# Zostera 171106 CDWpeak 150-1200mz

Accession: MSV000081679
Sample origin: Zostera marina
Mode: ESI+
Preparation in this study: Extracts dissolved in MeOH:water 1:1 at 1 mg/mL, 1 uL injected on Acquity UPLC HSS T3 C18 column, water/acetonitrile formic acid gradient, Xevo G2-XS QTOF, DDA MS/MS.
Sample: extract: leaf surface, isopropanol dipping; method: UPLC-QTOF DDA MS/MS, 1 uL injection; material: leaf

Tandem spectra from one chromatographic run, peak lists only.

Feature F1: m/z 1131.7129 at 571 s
m/z 611.768 intensiteit 804
m/z 651.388 intensiteit 847
m/z 751.401 intensiteit 826
m/z 1111.429 intensiteit 999

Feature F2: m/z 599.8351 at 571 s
m/z 166.060 intensiteit 999
m/z 209.083 intensiteit 435
m/z 218.971 intensiteit 307
m/z 247.147 intensiteit 320
m/z 283.271 intensiteit 307
m/z 309.168 intensiteit 384
m/z 321.339 intensiteit 538
m/z 325.317 intensiteit 384
m/z 327.135 intensiteit 371
m/z 364.451 intensiteit 307
m/z 415.113 intensiteit 346
m/z 458.400 intensiteit 359
m/z 463.415 intensiteit 371
m/z 507.529 intensiteit 948
m/z 527.215 intensiteit 512
m/z 544.275 intensiteit 333
m/z 555.376 intensiteit 320
m/z 559.379 intensiteit 307
m/z 560.514 intensiteit 704
m/z 562.527 intensiteit 307
m/z 598.261 intensiteit 371
m/z 598.302 intensiteit 307

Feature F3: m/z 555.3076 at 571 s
m/z 555.361 intensiteit 999

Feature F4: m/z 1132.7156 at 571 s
m/z 160.931 intensiteit 479
m/z 387.121 intensiteit 479
m/z 391.275 intensiteit 500
m/z 543.813 intensiteit 416
m/z 574.965 intensiteit 374
m/z 576.033 intensiteit 666
m/z 577.136 intensiteit 458
m/z 581.709 intensiteit 500
m/z 587.500 intensiteit 624
m/z 590.373 intensiteit 458
m/z 608.315 intensiteit 500
m/z 615.155 intensiteit 458
m/z 649.284 intensiteit 395
m/z 691.460 intensiteit 437
m/z 752.508 intensiteit 374
m/z 789.828 intensiteit 458
m/z 853.595 intensiteit 437
m/z 869.285 intensiteit 874
m/z 869.728 intensiteit 603
m/z 874.715 intensiteit 458
m/z 921.084 intensiteit 458
m/z 931.300 intensiteit 811
m/z 957.529 intensiteit 520
m/z 971.133 intensiteit 395
m/z 971.279 intensiteit 895
m/z 1031.022 intensiteit 437
m/z 1102.912 intensiteit 999
m/z 1129.300 intensiteit 395

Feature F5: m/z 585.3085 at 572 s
m/z 161.125 intensiteit 437
m/z 171.102 intensiteit 329
m/z 199.137 intensiteit 191
m/z 200.142 intensiteit 245
m/z 319.222 intensiteit 221
m/z 437.311 intensiteit 341
m/z 442.362 intensiteit 239
m/z 453.239 intensiteit 269
m/z 457.246 intensiteit 251
m/z 478.720 intensiteit 197
m/z 483.215 intensiteit 509
m/z 484.216 intensiteit 215
m/z 484.231 intensiteit 221
m/z 513.233 intensiteit 377
m/z 524.188 intensiteit 185
m/z 525.195 intensiteit 191
m/z 525.327 intensiteit 203
m/z 527.204 intensiteit 257
m/z 528.212 intensiteit 257
m/z 529.232 intensiteit 999
m/z 538.202 intensiteit 281
m/z 545.261 intensiteit 706
m/z 545.388 intensiteit 227
m/z 555.333 intensiteit 218
m/z 555.353 intensiteit 708
m/z 555.368 intensiteit 235
m/z 555.893 intensiteit 419
m/z 556.363 intensiteit 389

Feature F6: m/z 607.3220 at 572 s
m/z 189.104 intensiteit 294
m/z 193.096 intensiteit 273
m/z 218.912 intensiteit 273
m/z 249.145 intensiteit 442
m/z 282.277 intensiteit 652
m/z 296.161 intensiteit 621
m/z 303.106 intensiteit 294
m/z 309.275 intensiteit 400
m/z 310.312 intensiteit 915
m/z 311.323 intensiteit 999
m/z 323.118 intensiteit 284
m/z 326.340 intensiteit 421
m/z 403.119 intensiteit 284
m/z 447.308 intensiteit 589
m/z 461.299 intensiteit 505
m/z 461.327 intensiteit 484
m/z 463.322 intensiteit 557
m/z 478.346 intensiteit 347
m/z 480.325 intensiteit 305
m/z 495.272 intensiteit 442
m/z 517.356 intensiteit 315
m/z 577.371 intensiteit 894
m/z 592.580 intensiteit 284
m/z 596.516 intensiteit 315
m/z 598.664 intensiteit 337
m/z 607.322 intensiteit 915

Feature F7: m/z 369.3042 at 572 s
m/z 151.149 intensiteit 278
m/z 161.131 intensiteit 999
m/z 165.167 intensiteit 156
m/z 175.145 intensiteit 450
m/z 177.166 intensiteit 169
m/z 178.174 intensiteit 154
m/z 189.164 intensiteit 496
m/z 201.165 intensiteit 415
m/z 203.162 intensiteit 148
m/z 215.170 intensiteit 165
m/z 215.188 intensiteit 258
m/z 221.224 intensiteit 144
m/z 227.059 intensiteit 120
m/z 229.187 intensiteit 95
m/z 233.251 intensiteit 106
m/z 234.238 intensiteit 95
m/z 235.248 intensiteit 98
m/z 243.215 intensiteit 423
m/z 244.219 intensiteit 144
m/z 253.985 intensiteit 116
m/z 257.225 intensiteit 176
m/z 257.244 intensiteit 123
m/z 259.237 intensiteit 165
m/z 268.257 intensiteit 147
m/z 271.217 intensiteit 130
m/z 273.261 intensiteit 186
m/z 283.246 intensiteit 116
m/z 327.065 intensiteit 98

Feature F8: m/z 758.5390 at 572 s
m/z 201.132 intensiteit 187
m/z 249.223 intensiteit 173
m/z 251.173 intensiteit 187
m/z 255.236 intensiteit 166
m/z 266.245 intensiteit 220
m/z 281.135 intensiteit 153
m/z 307.126 intensiteit 326
m/z 406.442 intensiteit 173
m/z 423.271 intensiteit 500
m/z 473.328 intensiteit 187
m/z 474.384 intensiteit 999
m/z 475.376 intensiteit 486
m/z 488.924 intensiteit 306
m/z 502.344 intensiteit 173
m/z 504.469 intensiteit 160
m/z 521.418 intensiteit 180
m/z 522.383 intensiteit 246
m/z 532.395 intensiteit 366
m/z 534.292 intensiteit 280
m/z 559.441 intensiteit 206
m/z 581.277 intensiteit 206
m/z 602.770 intensiteit 160
m/z 654.491 intensiteit 340
m/z 659.536 intensiteit 206
m/z 684.547 intensiteit 160
m/z 690.660 intensiteit 166
m/z 742.516 intensiteit 160
m/z 743.635 intensiteit 173

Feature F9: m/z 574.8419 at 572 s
m/z 177.159 intensiteit 372
m/z 180.998 intensiteit 354
m/z 234.156 intensiteit 282
m/z 306.320 intensiteit 300
m/z 307.159 intensiteit 300
m/z 321.135 intensiteit 463
m/z 372.312 intensiteit 272
m/z 377.217 intensiteit 463
m/z 411.307 intensiteit 309
m/z 411.319 intensiteit 300
m/z 425.329 intensiteit 538
m/z 427.741 intensiteit 282
m/z 497.216 intensiteit 327
m/z 500.370 intensiteit 463
m/z 500.410 intensiteit 263
m/z 505.351 intensiteit 263
m/z 518.486 intensiteit 372
m/z 533.361 intensiteit 999
m/z 537.405 intensiteit 263
m/z 570.520 intensiteit 336

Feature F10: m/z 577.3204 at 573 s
m/z 155.134 intensiteit 372
m/z 223.119 intensiteit 241
m/z 223.976 intensiteit 324
m/z 281.170 intensiteit 200
m/z 282.276 intensiteit 999
m/z 291.191 intensiteit 310
m/z 295.312 intensiteit 296
m/z 323.229 intensiteit 386
m/z 349.326 intensiteit 241
m/z 378.191 intensiteit 207
m/z 405.243 intensiteit 221
m/z 411.305 intensiteit 207
m/z 426.336 intensiteit 324
m/z 433.262 intensiteit 248
m/z 444.356 intensiteit 255
m/z 447.303 intensiteit 365
m/z 452.342 intensiteit 365
m/z 461.332 intensiteit 214
m/z 462.375 intensiteit 227
m/z 499.277 intensiteit 227
m/z 504.392 intensiteit 353
m/z 510.007 intensiteit 241
m/z 547.382 intensiteit 214
m/z 562.505 intensiteit 227
m/z 563.551 intensiteit 248

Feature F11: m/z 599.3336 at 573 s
m/z 215.180 intensiteit 464
m/z 217.114 intensiteit 446
m/z 245.026 intensiteit 589
m/z 250.253 intensiteit 624
m/z 253.072 intensiteit 571
m/z 257.161 intensiteit 428
m/z 265.037 intensiteit 535
m/z 283.268 intensiteit 811
m/z 283.277 intensiteit 571
m/z 294.189 intensiteit 999
m/z 309.276 intensiteit 571
m/z 311.296 intensiteit 446
m/z 326.133 intensiteit 642
m/z 329.237 intensiteit 607
m/z 443.237 intensiteit 517
m/z 455.202 intensiteit 500
m/z 461.034 intensiteit 660
m/z 468.240 intensiteit 624
m/z 469.266 intensiteit 375
m/z 526.217 intensiteit 375
m/z 555.396 intensiteit 714
m/z 558.477 intensiteit 678
m/z 559.572 intensiteit 393
m/z 560.511 intensiteit 428
m/z 567.989 intensiteit 428
m/z 577.222 intensiteit 517
m/z 583.445 intensiteit 410
m/z 587.931 intensiteit 393

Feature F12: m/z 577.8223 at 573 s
m/z 155.108 intensiteit 456
m/z 155.144 intensiteit 538
m/z 186.083 intensiteit 264
m/z 195.103 intensiteit 556
m/z 237.221 intensiteit 392
m/z 267.136 intensiteit 273
m/z 282.264 intensiteit 304
m/z 282.274 intensiteit 999
m/z 282.294 intensiteit 255
m/z 297.324 intensiteit 675
m/z 349.235 intensiteit 301
m/z 388.163 intensiteit 328
m/z 399.084 intensiteit 264
m/z 405.217 intensiteit 264
m/z 425.349 intensiteit 447
m/z 433.315 intensiteit 264
m/z 435.260 intensiteit 237
m/z 447.316 intensiteit 246
m/z 449.296 intensiteit 264
m/z 465.263 intensiteit 620
m/z 472.159 intensiteit 246
m/z 495.346 intensiteit 283
m/z 562.499 intensiteit 255
m/z 562.576 intensiteit 520
m/z 563.519 intensiteit 310
m/z 563.559 intensiteit 237

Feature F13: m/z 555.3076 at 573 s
m/z 157.100 intensiteit 258
m/z 167.086 intensiteit 277
m/z 169.099 intensiteit 246
m/z 173.128 intensiteit 245
m/z 175.145 intensiteit 277
m/z 186.136 intensiteit 342
m/z 187.172 intensiteit 219
m/z 199.154 intensiteit 393
m/z 215.180 intensiteit 451
m/z 231.180 intensiteit 393
m/z 237.171 intensiteit 206
m/z 286.198 intensiteit 213
m/z 312.291 intensiteit 342
m/z 328.241 intensiteit 322
m/z 333.278 intensiteit 277
m/z 340.272 intensiteit 213
m/z 367.285 intensiteit 999
m/z 375.270 intensiteit 213
m/z 377.323 intensiteit 342
m/z 394.183 intensiteit 238
m/z 447.327 intensiteit 367
m/z 457.326 intensiteit 264
m/z 463.398 intensiteit 277
m/z 464.352 intensiteit 251
m/z 481.362 intensiteit 271
m/z 500.264 intensiteit 245
m/z 515.261 intensiteit 464
m/z 537.400 intensiteit 380

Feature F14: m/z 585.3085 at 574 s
m/z 172.002 intensiteit 318
m/z 200.124 intensiteit 318
m/z 244.047 intensiteit 454
m/z 249.013 intensiteit 348
m/z 259.178 intensiteit 424
m/z 294.283 intensiteit 394
m/z 301.251 intensiteit 363
m/z 343.228 intensiteit 333
m/z 358.841 intensiteit 424
m/z 413.233 intensiteit 711
m/z 425.314 intensiteit 394
m/z 454.356 intensiteit 363
m/z 479.187 intensiteit 530
m/z 482.192 intensiteit 621
m/z 495.023 intensiteit 363
m/z 511.211 intensiteit 999
m/z 512.199 intensiteit 348
m/z 512.245 intensiteit 348
m/z 513.221 intensiteit 681
m/z 527.211 intensiteit 605
m/z 529.212 intensiteit 336
m/z 543.252 intensiteit 454
m/z 545.253 intensiteit 953
m/z 545.271 intensiteit 651
m/z 545.350 intensiteit 333
m/z 547.400 intensiteit 348
m/z 553.377 intensiteit 363
m/z 569.518 intensiteit 333

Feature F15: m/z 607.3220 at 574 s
m/z 227.184 intensiteit 232
m/z 282.275 intensiteit 432
m/z 283.268 intensiteit 999
m/z 285.150 intensiteit 272
m/z 309.227 intensiteit 200
m/z 309.268 intensiteit 224
m/z 310.315 intensiteit 823
m/z 323.148 intensiteit 200
m/z 327.330 intensiteit 320
m/z 328.332 intensiteit 352
m/z 350.116 intensiteit 464
m/z 369.425 intensiteit 272
m/z 373.109 intensiteit 224
m/z 421.265 intensiteit 344
m/z 422.187 intensiteit 280
m/z 439.235 intensiteit 336
m/z 449.273 intensiteit 464
m/z 453.354 intensiteit 200
m/z 461.316 intensiteit 272
m/z 463.289 intensiteit 440
m/z 476.370 intensiteit 376
m/z 481.344 intensiteit 264
m/z 491.321 intensiteit 304
m/z 491.347 intensiteit 200
m/z 502.237 intensiteit 280
m/z 537.358 intensiteit 200
m/z 550.264 intensiteit 208
m/z 563.537 intensiteit 320

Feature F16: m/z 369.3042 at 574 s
m/z 159.110 intensiteit 173
m/z 161.131 intensiteit 999
m/z 165.158 intensiteit 166
m/z 175.148 intensiteit 732
m/z 177.163 intensiteit 196
m/z 189.167 intensiteit 357
m/z 192.193 intensiteit 184
m/z 193.192 intensiteit 256
m/z 200.239 intensiteit 155
m/z 203.180 intensiteit 268
m/z 207.228 intensiteit 184
m/z 215.173 intensiteit 166
m/z 219.212 intensiteit 399
m/z 226.067 intensiteit 166
m/z 229.195 intensiteit 214
m/z 231.207 intensiteit 179
m/z 233.224 intensiteit 453
m/z 238.970 intensiteit 256
m/z 241.202 intensiteit 155
m/z 243.214 intensiteit 226
m/z 253.203 intensiteit 232
m/z 257.222 intensiteit 452
m/z 257.238 intensiteit 232
m/z 259.242 intensiteit 161
m/z 276.973 intensiteit 179
m/z 287.277 intensiteit 381
m/z 288.274 intensiteit 238
m/z 295.102 intensiteit 351

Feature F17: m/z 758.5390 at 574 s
m/z 169.051 intensiteit 361
m/z 192.977 intensiteit 320
m/z 199.106 intensiteit 289
m/z 223.120 intensiteit 340
m/z 223.128 intensiteit 320
m/z 237.152 intensiteit 268
m/z 280.267 intensiteit 474
m/z 283.254 intensiteit 691
m/z 371.163 intensiteit 897
m/z 392.318 intensiteit 340
m/z 445.236 intensiteit 351
m/z 474.365 intensiteit 315
m/z 491.361 intensiteit 320
m/z 503.360 intensiteit 999
m/z 503.393 intensiteit 320
m/z 505.385 intensiteit 340
m/z 507.263 intensiteit 423
m/z 526.770 intensiteit 340
m/z 538.499 intensiteit 278
m/z 599.446 intensiteit 392
m/z 617.452 intensiteit 320
m/z 625.419 intensiteit 320
m/z 627.518 intensiteit 278
m/z 631.450 intensiteit 680
m/z 643.997 intensiteit 577
m/z 693.860 intensiteit 444
m/z 744.090 intensiteit 444
m/z 747.097 intensiteit 557

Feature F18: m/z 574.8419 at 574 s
m/z 187.091 intensiteit 473
m/z 199.993 intensiteit 683
m/z 208.101 intensiteit 614
m/z 211.204 intensiteit 421
m/z 227.122 intensiteit 578
m/z 287.160 intensiteit 806
m/z 300.753 intensiteit 473
m/z 306.250 intensiteit 491
m/z 308.148 intensiteit 385
m/z 309.191 intensiteit 368
m/z 321.125 intensiteit 368
m/z 395.825 intensiteit 649
m/z 397.283 intensiteit 894
m/z 402.234 intensiteit 578
m/z 413.335 intensiteit 877
m/z 419.232 intensiteit 385
m/z 429.292 intensiteit 438
m/z 447.310 intensiteit 421
m/z 468.686 intensiteit 473
m/z 500.380 intensiteit 999
m/z 501.377 intensiteit 368
m/z 505.385 intensiteit 385
m/z 532.357 intensiteit 631
m/z 567.085 intensiteit 578
m/z 568.520 intensiteit 491

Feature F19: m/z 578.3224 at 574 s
m/z 159.119 intensiteit 154
m/z 184.133 intensiteit 142
m/z 192.089 intensiteit 136
m/z 207.175 intensiteit 190
m/z 209.141 intensiteit 249
m/z 211.054 intensiteit 243
m/z 223.154 intensiteit 142
m/z 245.233 intensiteit 172
m/z 265.135 intensiteit 184
m/z 282.281 intensiteit 999
m/z 297.201 intensiteit 154
m/z 321.251 intensiteit 172
m/z 333.206 intensiteit 154
m/z 341.186 intensiteit 178
m/z 341.296 intensiteit 243
m/z 356.258 intensiteit 675
m/z 411.319 intensiteit 367
m/z 426.281 intensiteit 154
m/z 427.272 intensiteit 142
m/z 433.299 intensiteit 166
m/z 433.363 intensiteit 148
m/z 437.237 intensiteit 142
m/z 447.294 intensiteit 326
m/z 448.328 intensiteit 148
m/z 542.327 intensiteit 142
m/z 564.550 intensiteit 178
m/z 570.584 intensiteit 142

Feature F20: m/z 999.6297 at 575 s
m/z 361.267 intensiteit 640
m/z 393.223 intensiteit 718
m/z 479.291 intensiteit 692
m/z 565.320 intensiteit 820
m/z 596.287 intensiteit 718
m/z 658.280 intensiteit 718
m/z 979.538 intensiteit 999

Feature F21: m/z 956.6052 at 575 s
m/z 955.545 intensiteit 8
m/z 955.656 intensiteit 999
m/z 956.662 intensiteit 406

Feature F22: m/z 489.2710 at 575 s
m/z 196.122 intensiteit 884
m/z 205.064 intensiteit 748
m/z 433.378 intensiteit 771
m/z 473.782 intensiteit 929
m/z 489.274 intensiteit 999

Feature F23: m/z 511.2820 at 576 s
m/z 170.121 intensiteit 508
m/z 181.050 intensiteit 339
m/z 209.113 intensiteit 440
m/z 265.139 intensiteit 661
m/z 284.217 intensiteit 373
m/z 294.106 intensiteit 339
m/z 297.280 intensiteit 373
m/z 302.185 intensiteit 423
m/z 305.130 intensiteit 389
m/z 313.979 intensiteit 356
m/z 327.227 intensiteit 813
m/z 331.333 intensiteit 356
m/z 346.130 intensiteit 356
m/z 351.152 intensiteit 389
m/z 355.253 intensiteit 423
m/z 371.157 intensiteit 576
m/z 373.237 intensiteit 474
m/z 373.263 intensiteit 999
m/z 379.999 intensiteit 356
m/z 387.250 intensiteit 356
m/z 395.285 intensiteit 508
m/z 425.297 intensiteit 813
m/z 437.186 intensiteit 373
m/z 437.279 intensiteit 508
m/z 450.379 intensiteit 407
m/z 451.240 intensiteit 423
m/z 473.295 intensiteit 356
m/z 479.349 intensiteit 525

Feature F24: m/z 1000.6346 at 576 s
m/z 261.186 intensiteit 538
m/z 361.273 intensiteit 487
m/z 367.790 intensiteit 461
m/z 444.310 intensiteit 487
m/z 471.315 intensiteit 999
m/z 487.101 intensiteit 461
m/z 499.340 intensiteit 512
m/z 560.436 intensiteit 512
m/z 644.472 intensiteit 794
m/z 666.361 intensiteit 461
m/z 696.892 intensiteit 589
m/z 765.584 intensiteit 538
m/z 790.990 intensiteit 743
m/z 833.586 intensiteit 538
m/z 912.670 intensiteit 615
m/z 997.901 intensiteit 615

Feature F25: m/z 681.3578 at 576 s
m/z 297.294 intensiteit 99
m/z 311.288 intensiteit 228
m/z 319.207 intensiteit 129
m/z 323.177 intensiteit 109
m/z 349.794 intensiteit 103
m/z 449.288 intensiteit 215
m/z 450.325 intensiteit 99
m/z 467.300 intensiteit 132
m/z 520.538 intensiteit 162
m/z 527.319 intensiteit 999
m/z 528.332 intensiteit 202
m/z 557.847 intensiteit 172
m/z 589.363 intensiteit 238
m/z 603.379 intensiteit 665
m/z 603.400 intensiteit 251
m/z 604.391 intensiteit 152
m/z 605.390 intensiteit 126
m/z 609.388 intensiteit 112
m/z 617.955 intensiteit 165
m/z 621.387 intensiteit 112
m/z 621.409 intensiteit 255
m/z 622.384 intensiteit 104
m/z 622.401 intensiteit 225
m/z 623.868 intensiteit 103
m/z 624.476 intensiteit 126
m/z 645.498 intensiteit 106
m/z 663.414 intensiteit 152
m/z 672.823 intensiteit 116

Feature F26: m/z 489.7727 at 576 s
m/z 153.058 intensiteit 437
m/z 178.130 intensiteit 297
m/z 181.106 intensiteit 312
m/z 193.082 intensiteit 312
m/z 263.120 intensiteit 640
m/z 266.168 intensiteit 328
m/z 271.191 intensiteit 328
m/z 307.162 intensiteit 406
m/z 308.217 intensiteit 343
m/z 337.195 intensiteit 421
m/z 351.213 intensiteit 999
m/z 407.243 intensiteit 328
m/z 420.973 intensiteit 312
m/z 423.982 intensiteit 312
m/z 425.323 intensiteit 359
m/z 447.315 intensiteit 343
m/z 448.298 intensiteit 297
m/z 464.336 intensiteit 312
m/z 467.339 intensiteit 297

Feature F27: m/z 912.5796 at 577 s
m/z 181.085 intensiteit 999

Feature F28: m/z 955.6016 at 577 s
m/z 153.055 intensiteit 168
m/z 159.120 intensiteit 196
m/z 185.051 intensiteit 175
m/z 201.067 intensiteit 168
m/z 267.201 intensiteit 259
m/z 309.265 intensiteit 231
m/z 477.243 intensiteit 175
m/z 491.244 intensiteit 175
m/z 493.404 intensiteit 217
m/z 502.327 intensiteit 224
m/z 540.199 intensiteit 168
m/z 543.638 intensiteit 357
m/z 544.306 intensiteit 266
m/z 558.334 intensiteit 217
m/z 581.513 intensiteit 168
m/z 632.474 intensiteit 182
m/z 653.318 intensiteit 999
m/z 653.340 intensiteit 348
m/z 654.323 intensiteit 715
m/z 679.316 intensiteit 266
m/z 696.516 intensiteit 196
m/z 699.273 intensiteit 182
m/z 705.359 intensiteit 182
m/z 705.398 intensiteit 168
m/z 793.508 intensiteit 168
m/z 843.600 intensiteit 238
m/z 883.578 intensiteit 182
m/z 937.528 intensiteit 196

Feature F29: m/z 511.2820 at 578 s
m/z 197.184 intensiteit 377
m/z 205.189 intensiteit 377
m/z 235.167 intensiteit 339
m/z 256.174 intensiteit 339
m/z 277.134 intensiteit 339
m/z 304.208 intensiteit 377
m/z 330.285 intensiteit 471
m/z 331.227 intensiteit 377
m/z 344.676 intensiteit 339
m/z 357.163 intensiteit 452
m/z 371.243 intensiteit 396
m/z 371.270 intensiteit 999
m/z 379.273 intensiteit 716
m/z 385.297 intensiteit 358
m/z 393.194 intensiteit 452
m/z 422.494 intensiteit 716
m/z 425.265 intensiteit 339
m/z 427.284 intensiteit 339
m/z 441.341 intensiteit 339
m/z 443.296 intensiteit 396
m/z 445.290 intensiteit 471
m/z 455.312 intensiteit 622
m/z 457.222 intensiteit 415
m/z 464.355 intensiteit 396
m/z 469.320 intensiteit 528
m/z 471.163 intensiteit 490
m/z 471.354 intensiteit 358
m/z 473.325 intensiteit 735

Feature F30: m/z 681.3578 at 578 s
m/z 197.161 intensiteit 269
m/z 245.135 intensiteit 174
m/z 251.104 intensiteit 219
m/z 284.265 intensiteit 174
m/z 293.145 intensiteit 174
m/z 309.262 intensiteit 224
m/z 311.186 intensiteit 230
m/z 322.173 intensiteit 157
m/z 355.196 intensiteit 157
m/z 430.342 intensiteit 168
m/z 449.290 intensiteit 519
m/z 467.280 intensiteit 353
m/z 467.300 intensiteit 157
m/z 497.292 intensiteit 252
m/z 510.824 intensiteit 162
m/z 527.301 intensiteit 370
m/z 527.326 intensiteit 377
m/z 528.308 intensiteit 207
m/z 528.338 intensiteit 459
m/z 528.360 intensiteit 162
m/z 532.790 intensiteit 230
m/z 538.253 intensiteit 230
m/z 590.648 intensiteit 219
m/z 603.393 intensiteit 498
m/z 604.380 intensiteit 653
m/z 604.397 intensiteit 257
m/z 621.400 intensiteit 999
m/z 621.623 intensiteit 179
